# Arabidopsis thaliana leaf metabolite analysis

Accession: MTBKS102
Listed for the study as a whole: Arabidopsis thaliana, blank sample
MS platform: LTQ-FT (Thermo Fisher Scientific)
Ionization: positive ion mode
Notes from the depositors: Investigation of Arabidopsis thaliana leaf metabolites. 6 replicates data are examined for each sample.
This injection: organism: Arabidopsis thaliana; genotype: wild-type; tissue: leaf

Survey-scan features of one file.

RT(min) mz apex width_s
18.14 376.039 9.0e4 6
18.14 319.136 4.5e4 9
18.22 235.181 1.5e5 12
18.29 235.181 1.4e5 7
18.29 378.036 6.2e4 5
18.37 400.146 6.4e4 10
18.42 235.181 1.4e5 6
18.66 235.181 1.5e5 7
18.66 378.035 8.8e4 178
18.66 308.001 5.4e4 4
18.68 810.414 1.2e5 559
18.68 376.038 1.0e5 104
18.88 235.181 1.4e5 10
18.95 235.180 1.4e5 10
18.97 309.999 4.5e4 9
19.03 309.998 6.6e4 26
19.11 235.181 1.4e5 17
19.11 715.360 6.1e4 17
19.12 309.999 5.2e4 4
19.12 596.635 4.8e4 12
19.13 596.469 6.6e4 15
19.13 715.561 5.9e4 11
19.13 894.199 4.6e4 16
19.13 715.160 4.0e4 16
19.17 596.302 6.6e4 20
19.18 715.761 4.4e4 16
19.29 308.001 5.6e4 5
19.59 235.181 1.5e5 18
19.65 309.998 5.4e4 4
19.67 235.180 1.4e5 11
19.76 309.998 5.3e4 6
19.87 235.181 1.4e5 16
19.87 309.998 6.3e4 24
19.91 376.039 7.1e4 7
19.96 235.180 1.5e5 18
20.08 235.181 1.3e5 5
20.25 235.181 1.5e5 6
20.34 235.181 1.5e5 4
20.37 235.181 1.5e5 23
20.62 309.998 6.3e4 12
